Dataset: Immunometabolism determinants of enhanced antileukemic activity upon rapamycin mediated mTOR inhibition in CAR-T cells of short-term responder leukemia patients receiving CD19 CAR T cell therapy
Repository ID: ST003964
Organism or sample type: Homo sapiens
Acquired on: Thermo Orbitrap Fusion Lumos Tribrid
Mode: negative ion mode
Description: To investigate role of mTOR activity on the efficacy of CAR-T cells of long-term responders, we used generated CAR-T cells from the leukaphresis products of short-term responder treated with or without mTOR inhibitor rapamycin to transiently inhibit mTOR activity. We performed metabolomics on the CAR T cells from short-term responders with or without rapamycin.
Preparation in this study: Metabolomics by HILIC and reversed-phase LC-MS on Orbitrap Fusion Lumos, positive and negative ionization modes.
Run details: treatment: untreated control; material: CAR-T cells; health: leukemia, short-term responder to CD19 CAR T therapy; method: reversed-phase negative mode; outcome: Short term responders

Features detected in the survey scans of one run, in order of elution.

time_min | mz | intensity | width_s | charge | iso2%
18.00 | 268.8124 | 1.2e5 | 7 | - | -
18.00 | 259.8559 | 9.5e4 | 10 | - | -
18.00 | 408.0509 | 8.2e4 | 10 | - | -
18.00 | 101.9338 | 8.2e4 | 12 | - | -
18.00 | 282.8411 | 8.2e4 | 4 | - | -
18.01 | 245.8948 | 3.2e5 | 4 | - | -
18.01 | 249.8489 | 2.6e5 | 4 | - | -
18.01 | 251.8459 | 1.7e5 | 4 | - | -
18.01 | 278.8410 | 1.4e5 | 9 | - | -
18.01 | 225.9266 | 1.3e5 | 5 | - | -
18.01 | 257.8567 | 7.6e4 | 10 | - | -
18.01 | 229.9014 | 7.3e4 | 15 | - | -
18.02 | 232.8588 | 4.1e5 | 6 | - | -
18.02 | 259.8776 | 1.9e5 | 5 | - | -
18.02 | 269.9063 | 1.3e5 | 5 | - | -
18.03 | 378.7785 | 1.0e5 | 21 | - | -
18.03 | 116.9346 | 8.1e4 | 9 | - | -
18.04 | 214.8800 | 1.5e5 | 8 | - | -
18.04 | 241.8992 | 1.0e5 | 5 | - | -
18.09 | 199.0071 | 1.3e5 | 16 | - | -
18.09 | 180.0337 | 1.1e5 | 7 | - | -
18.10 | 135.9710 | 1.7e5 | 16 | - | -
18.11 | 283.8558 | 1.1e5 | 10 | - | -
18.11 | 342.8249 | 1.1e5 | 79 | - | -
18.13 | 159.0075 | 8.7e4 | 61 | - | -
18.18 | 118.9925 | 1.1e5 | 28 | - | -
18.18 | 410.8125 | 7.8e4 | 64 | - | -
18.19 | 162.9825 | 2.7e5 | 28 | - | -
18.19 | 200.9980 | 8.4e4 | 32 | - | -
18.26 | 227.8944 | 5.5e5 | 61 | - | -
18.26 | 498.7840 | 1.2e5 | 52 | - | -
18.28 | 305.8608 | 7.3e4 | 66 | - | -
18.29 | 235.9149 | 7.2e4 | 55 | - | -
18.30 | 135.9020 | 3.5e5 | 86 | - | -
18.30 | 199.8988 | 1.5e5 | 61 | - | -
18.30 | 137.8990 | 1.2e5 | 81 | - | -
18.31 | 424.1144 | 1.5e5 | 46 | - | -
18.33 | 356.8306 | 2.0e5 | 67 | - | -
18.33 | 101.9411 | 1.9e5 | 107 | - | -
18.33 | 223.9020 | 1.1e5 | 58 | - | -
18.35 | 350.8583 | 1.2e5 | 56 | - | -
18.37 | 469.7812 | 7.8e4 | 45 | - | -
18.40 | 420.8413 | 4.0e5 | 74 | - | -
18.45 | 353.8558 | 9.0e4 | 61 | - | -
